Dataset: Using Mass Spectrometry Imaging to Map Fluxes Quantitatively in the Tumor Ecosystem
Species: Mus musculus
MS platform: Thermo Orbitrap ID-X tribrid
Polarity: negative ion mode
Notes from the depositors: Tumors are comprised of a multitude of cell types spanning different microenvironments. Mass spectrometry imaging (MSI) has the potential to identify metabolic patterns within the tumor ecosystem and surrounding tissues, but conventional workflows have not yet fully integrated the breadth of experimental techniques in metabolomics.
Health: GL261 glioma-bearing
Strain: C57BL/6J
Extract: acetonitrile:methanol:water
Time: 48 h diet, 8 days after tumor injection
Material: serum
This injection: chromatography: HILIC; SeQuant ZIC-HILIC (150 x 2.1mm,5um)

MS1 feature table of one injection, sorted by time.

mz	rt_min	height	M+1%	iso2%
363.218	1.74	3.1e4	-	-
159.920	1.74	3.1e4	-	-
123.902	1.74	3.0e4	-	-
435.253	1.74	2.9e4	-	-
411.243	1.74	2.9e4	-	-
528.295	1.74	2.8e4	-	-
365.234	1.74	2.6e4	-	-
575.391	1.74	2.5e4	-	-
455.289	1.74	2.3e4	-	-
494.326	1.74	2.3e4	45	-
540.332	1.74	2.3e4	-	-
479.289	1.74	2.3e4	-	-
578.310	1.74	2.1e4	53	-
177.023	1.74	2.0e4	-	-
297.155	1.74	1.7e4	-	-
436.247	1.74	1.7e4	-	-
114.936	1.74	1.7e4	-	-
454.286	1.74	1.6e4	-	-
145.051	1.74	1.5e4	-	-
362.970	1.74	1.4e4	-	-
543.342	1.74	1.4e4	-	-
557.357	1.74	1.3e4	-	-
95.952	1.74	1.2e4	-	-
265.148	1.74	1.1e4	-	-
248.082	1.74	1.1e4	-	-
482.317	1.74	1.1e4	-	-
481.353	1.74	1.1e4	-	-
105.936	1.74	9.6e3	-	-
236.096	1.74	9.5e3	-	-
221.155	1.74	9.4e3	-	-
185.082	1.74	9.4e3	-	-
417.264	1.74	9.1e3	-	-
415.256	1.74	9.1e3	-	-
459.252	1.74	8.9e3	-	-
192.066	1.74	8.6e3	-	-
422.281	1.74	7.8e3	-	-
478.296	1.74	7.5e3	-	-
323.059	1.74	6.9e3	-	-
165.019	1.74	6.5e3	-	-
114.937	1.74	6.5e3	-	-
307.167	1.74	6.2e3	-	-
425.291	1.74	6.0e3	-	-
285.134	1.74	5.7e3	-	-
315.181	1.74	4.6e3	-	-
407.281	1.77	1.0e5	-	-
129.056	1.77	8.3e4	-	-
87.045	1.77	8.3e4	-	-
121.030	1.77	7.3e4	-	-
79.957	1.77	4.2e4	-	-
253.147	1.77	3.2e4	-	-
379.213	1.77	2.8e4	-	-
180.033	1.77	2.4e4	-	-
147.066	1.77	1.5e4	-	-
127.040	1.77	9.6e3	-	-
420.274	1.77	7.4e3	-	-
88.998	1.77	7.3e3	-	-
147.068	1.77	6.4e3	-	-
158.061	1.81	8.1e4	11	-
241.083	1.81	6.7e4	-	-
115.040	1.81	5.6e4	-	-
381.230	1.81	4.3e4	-	-
201.113	1.81	3.6e4	-	-
115.041	1.81	2.9e4	-	-
129.057	1.81	2.5e4	-	-
173.424	1.81	2.3e4	-	-
188.093	1.81	1.6e4	-	-
90.027	1.81	1.5e4	-	-
598.375	1.81	1.4e4	-	-
121.030	1.81	1.4e4	-	-
188.095	1.81	1.1e4	-	-
380.258	1.84	8.6e4	-	-
215.073	1.84	7.5e4	-	-
151.051	1.84	7.1e4	-	-
269.140	1.84	4.1e4	-	-
227.129	1.84	3.5e4	-	-
131.071	1.84	3.0e4	-	-
376.226	1.84	2.4e4	-	-
206.074	1.84	2.1e4	-	-
107.052	1.84	1.6e4	-	-
293.116	1.84	1.2e4	-	-
113.061	1.84	1.2e4	-	-
129.019	1.84	1.1e4	-	-
85.029	1.84	9.7e3	-	-
202.053	1.87	2.8e4	-	-
775.683	1.87	1.1e4	-	-
143.109	1.87	6.6e3	-	-
222.077	1.91	3.5e4	-	-
179.038	1.91	1.8e4	-	-
130.051	1.91	1.6e4	-	-
219.107	1.91	6.9e3	-	-
180.879	1.91	2.5e3	-	-
107.054	1.94	9.6e4	-	-
218.105	1.94	5.1e4	10	-
202.068	1.94	4.2e4	-	-
253.108	1.94	1.3e4	-	-
126.905	1.94	1.3e4	-	-
284.992	1.94	6.7e3	-	-
200.062	1.98	7.4e4	20	-
218.104	1.98	5.8e4	9	-
103.074	1.98	1.7e4	-	-
103.008	1.98	1.1e4	-	-
339.984	1.98	9.1e3	-	-
126.906	1.98	6.5e3	-	-
157.089	1.98	5.6e3	-	-
281.099	1.98	4.9e3	-	-
103.046	2.01	2.1e4	-	-
253.111	2.01	6.5e3	-	-
242.178	2.01	3.0e3	-	-
200.063	2.04	6.1e4	24	-
202.070	2.04	3.0e4	-	-
201.053	2.04	7.6e3	-	-
166.020	2.08	7.9e4	-	-
201.064	2.08	3.8e4	-	-
203.071	2.08	2.2e4	-	-
103.049	2.08	1.2e4	-	-
103.033	2.08	1.1e4	-	-
203.073	2.08	1.1e4	-	-
288.989	2.08	1.0e4	-	-
102.996	2.08	9.0e3	-	-
181.051	2.11	7.2e4	-	-
111.021	2.11	6.4e4	-	-
187.051	2.11	5.3e4	-	-
107.054	2.11	5.2e4	-	-
112.987	2.11	2.6e4	-	-
269.251	2.11	1.2e4	-	-
90.056	2.11	7.2e3	-	-
111.020	2.14	7.2e4	-	-
188.052	2.14	6.6e4	-	-
263.026	2.14	2.1e4	-	-
227.068	2.14	2.1e4	-	-
224.025	2.14	1.7e4	-	-
88.991	2.14	1.2e4	-	-
89.054	2.14	1.2e4	-	-
196.029	2.14	1.2e4	-	-
452.928	2.14	9.1e3	-	-
192.998	2.14	8.9e3	-	-
287.991	2.14	8.3e3	-	-
88.979	2.14	8.1e3	-	-
89.005	2.14	7.6e3	-	-
365.013	2.14	6.4e3	-	-
117.028	2.14	4.6e3	-	-
189.056	2.18	1.3e5	20	104
103.043	2.18	1.3e5	-	-
270.978	2.18	7.8e4	-	-
193.062	2.18	7.3e4	-	-
88.998	2.18	6.1e4	12	19
103.044	2.18	6.1e4	-	-
89.029	2.18	6.0e4	-	-
89.031	2.18	5.5e4	-	-
221.013	2.18	5.0e4	22	-
89.052	2.18	4.8e4	-	-
271.979	2.18	3.4e4	23	-
89.055	2.18	3.4e4	-	-
89.015	2.18	3.3e4	-	-
89.035	2.18	3.1e4	-	-
190.057	2.18	3.0e4	-	-
88.995	2.18	2.9e4	-	-
89.017	2.18	2.7e4	-	-
263.023	2.18	2.7e4	-	-
89.018	2.18	2.6e4	-	-
154.949	2.18	2.4e4	-	-
173.425	2.18	2.4e4	-	-
115.021	2.18	2.3e4	-	-
89.034	2.18	2.2e4	-	-
89.038	2.18	2.1e4	-	-
89.036	2.18	2.0e4	-	-
224.023	2.18	2.0e4	-	-
222.016	2.18	1.9e4	-	-
90.001	2.18	1.8e4	-	-
89.276	2.18	1.7e4	-	-
92.041	2.18	1.7e4	-	-
89.012	2.18	1.6e4	-	-
90.019	2.18	1.6e4	-	-
89.055	2.18	1.4e4	-	-
273.021	2.18	1.4e4	-	-
89.075	2.18	1.4e4	-	-
291.997	2.18	1.3e4	-	-
89.046	2.18	1.3e4	-	-
115.022	2.18	1.3e4	-	-
213.188	2.18	1.3e4	-	-
348.954	2.18	1.3e4	-	-
115.077	2.18	1.2e4	-	-
90.058	2.18	1.2e4	-	-
89.046	2.18	1.1e4	-	-
89.058	2.18	1.1e4	-	-
298.991	2.18	1.0e4	-	-
88.994	2.18	1.0e4	-	-
89.008	2.18	1.0e4	-	-
255.241	2.18	9.5e3	-	-
89.050	2.18	9.2e3	-	-
90.036	2.18	8.7e3	-	-
90.022	2.18	8.2e3	-	-
116.024	2.18	7.6e3	-	-
74.991	2.18	7.2e3	-	-
199.039	2.18	7.1e3	-	-
105.960	2.18	6.8e3	-	-
272.990	2.18	6.3e3	-	-
200.174	2.18	6.2e3	-	-
118.031	2.18	5.7e3	-	-
143.071	2.18	5.7e3	-	-
135.972	2.21	1.1e5	-	-
270.976	2.21	8.2e4	-	-
189.058	2.21	6.3e4	-	-
288.987	2.21	3.5e4	22	23
193.064	2.21	2.7e4	-	-
88.013	2.21	2.7e4	-	-
269.979	2.21	2.4e4	-	-
221.015	2.21	2.2e4	-	-
223.019	2.21	2.0e4	-	-
123.902	2.21	1.5e4	-	-
192.068	2.21	1.3e4	-	-
142.051	2.21	1.3e4	-	-
214.834	2.21	8.2e3	-	-
271.975	2.21	7.4e3	-	-
71.014	2.21	7.3e3	-	-
73.030	2.21	6.4e3	-	-
239.141	2.21	5.8e3	-	-
225.026	2.21	5.8e3	-	-
193.000	2.21	5.8e3	-	-
272.974	2.21	5.2e3	-	-
89.028	2.24	9.8e4	-	-
135.047	2.24	3.4e4	-	-
90.031	2.24	3.0e4	-	-
163.042	2.24	2.9e4	-	-
89.019	2.24	2.9e4	-	-
181.055	2.24	2.8e4	-	-
89.032	2.24	2.6e4	-	-
173.424	2.24	2.6e4	-	-
273.986	2.24	2.4e4	-	-
89.014	2.24	2.1e4	-	-
130.051	2.24	1.9e4	-	-
89.037	2.24	1.4e4	-	-
225.116	2.24	1.3e4	-	-
192.066	2.24	1.3e4	-	-
272.982	2.24	1.2e4	-	-
451.933	2.24	9.0e3	-	-
88.775	2.24	9.0e3	-	-
243.135	2.24	8.6e3	-	-
270.984	2.24	7.8e3	-	-
114.025	2.24	6.3e3	-	-
284.089	2.24	5.1e3	-	-
182.054	2.28	5.5e4	-	-
135.045	2.28	4.7e4	-	-
163.040	2.28	3.5e4	-	-
225.114	2.28	2.2e4	-	-
94.982	2.28	1.9e4	-	-
119.050	2.28	1.8e4	-	-
83.026	2.28	1.3e4	-	-
130.933	2.28	1.3e4	-	-
160.063	2.28	1.3e4	-	-
220.063	2.28	6.4e3	-	-
170.997	2.28	5.0e3	-	-
269.213	2.28	4.8e3	-	-
217.053	2.31	2.9e4	-	-
355.017	2.31	2.2e4	-	-
267.124	2.31	1.6e4	-	-
127.948	2.31	8.4e3	-	-
146.926	2.31	7.2e3	-	-
179.108	2.31	6.0e3	-	-
216.057	2.31	5.9e3	-	-
245.140	2.31	5.7e3	-	-
298.943	2.31	4.3e3	-	-
300.986	2.34	7.1e3	-	-
75.963	2.34	3.5e3	-	-
267.233	2.34	3.0e3	-	-
112.986	2.38	1.4e5	-	-
282.255	2.38	5.0e3	-	-
270.252	2.38	2.8e3	-	-
277.218	2.38	2.6e3	-	-
249.008	2.41	6.9e4	4	-
239.096	2.41	2.8e4	-	-
297.156	2.41	5.4e3	-	-
241.105	2.41	5.0e3	-	-
223.039	2.41	4.5e3	-	-
499.151	2.41	3.1e3	-	-
485.135	2.41	3.0e3	-	-
140.986	2.41	2.7e3	-	-
490.036	2.41	2.5e3	-	-
236.087	2.45	1.5e5	-	-
235.083	2.45	1.2e5	-	-
237.090	2.45	1.1e5	-	-
238.093	2.45	7.1e4	18	21
101.025	2.45	5.3e4	-	-
152.003	2.45	5.0e4	9	-
160.062	2.45	2.6e4	-	-
194.906	2.45	1.8e4	-	-
241.103	2.45	1.2e4	-	-
410.052	2.45	9.0e3	-	-
411.055	2.45	8.9e3	-	-
409.049	2.45	8.9e3	-	-
473.847	2.45	7.9e3	-	-
78.967	2.45	7.6e3	-	-
334.027	2.45	7.5e3	-	-
272.883	2.45	7.1e3	-	-
173.957	2.45	6.8e3	-	-
255.091	2.45	6.4e3	-	-
413.062	2.45	4.6e3	-	-
116.073	2.45	3.9e3	-	-
105.049	2.45	3.7e3	-	-
105.961	2.45	3.6e3	-	-
489.033	2.45	3.2e3	-	-
173.084	2.45	3.2e3	-	-
162.068	2.45	3.1e3	-	-
167.058	2.45	2.9e3	-	-
197.119	2.45	2.9e3	-	-
293.894	2.45	2.9e3	-	-
332.885	2.45	2.8e3	-	-
143.108	2.48	1.8e4	-	-
76.971	2.48	1.6e4	-	-
235.954	2.48	1.6e4	-	-
95.952	2.48	1.5e4	-	-
255.089	2.48	1.2e4	-	-
187.044	2.48	8.2e3	-	-
412.058	2.48	6.9e3	-	-
370.870	2.48	6.7e3	-	-
163.077	2.48	6.0e3	-	-
235.170	2.48	3.5e3	-	-
275.935	2.48	3.3e3	-	-
195.906	2.48	3.1e3	-	-
496.826	2.48	3.1e3	-	-
488.030	2.48	3.0e3	-	-
236.096	2.48	3.0e3	-	-
257.078	2.48	3.0e3	-	-
274.881	2.48	2.8e3	-	-
514.837	2.48	2.6e3	-	-
474.844	2.52	4.1e4	33	20
152.004	2.52	1.4e4	-	-
228.207	2.52	7.3e3	-	-
413.880	2.52	5.9e3	-	-
313.931	2.52	5.5e3	-	-
272.886	2.52	5.1e3	-	-
570.832	2.52	4.8e3	-	-
338.898	2.52	4.6e3	-	-
225.163	2.52	4.4e3	-	-
242.223	2.52	4.0e3	-	-
596.829	2.52	4.0e3	49	-
294.889	2.52	2.7e3	-	-
492.855	2.52	2.5e3	-	-
157.124	2.55	1.4e5	4	-
74.025	2.55	3.7e4	-	-
396.866	2.55	2.5e4	23	14
414.877	2.55	2.3e4	27	-
292.892	2.55	2.2e4	-	-
232.925	2.55	2.0e4	-	-
290.001	2.55	1.9e4	-	-
232.927	2.55	1.7e4	-	-
117.039	2.55	1.3e4	-	-
235.956	2.55	1.1e4	-	-
194.940	2.55	1.0e4	-	-
116.038	2.55	7.3e3	-	-
136.974	2.55	4.7e3	-	-
116.038	2.55	4.5e3	-	-
367.978	2.55	4.5e3	-	-
176.929	2.55	4.4e3	-	-
134.866	2.55	3.9e3	-	-
331.000	2.55	3.3e3	-	-
311.983	2.55	3.0e3	-	-
588.843	2.55	2.9e3	-	-
578.818	2.55	2.8e3	-	-
336.900	2.59	5.8e4	-	-
243.126	2.59	2.7e4	9	-
199.172	2.59	2.2e4	-	-
310.902	2.59	1.5e4	-	-
155.947	2.59	7.6e3	-	-
395.869	2.59	6.0e3	-	-
134.049	2.59	5.9e3	-	-
552.822	2.59	5.6e3	41	45
155.948	2.59	4.8e3	-	-
534.811	2.59	4.5e3	-	-
132.868	2.59	4.1e3	-	-
205.162	2.59	3.7e3	-	-
183.105	2.59	3.6e3	-	-
185.084	2.59	3.6e3	-	-
158.119	2.59	3.4e3	-	-
122.025	2.59	3.0e3	-	-
311.902	2.59	2.7e3	-	-
178.882	2.59	2.6e3	-	-
129.057	2.63	2.2e4	-	-
134.047	2.63	1.3e4	-	-
125.900	2.63	1.1e4	-	-
328.975	2.63	7.2e3	-	-
129.040	2.63	6.7e3	-	-
225.161	2.63	6.5e3	-	-
329.979	2.63	3.4e3	-	-
172.961	2.63	3.3e3	-	-
74.991	2.63	2.5e3	-	-
156.014	2.66	4.6e4	16	15
93.002	2.66	3.2e4	-	-
243.124	2.66	3.1e4	8	-
111.020	2.66	2.9e4	-	-
191.022	2.66	5.9e3	-	-
131.036	2.66	5.6e3	-	-
112.024	2.66	5.4e3	-	-
183.103	2.66	5.2e3	-	-
244.127	2.66	4.2e3	-	-
68.996	2.66	3.5e3	-	-
416.873	2.66	3.4e3	-	-
406.953	2.66	3.3e3	-	-
821.568	2.66	3.1e3	-	-
169.123	2.66	3.0e3	-	-
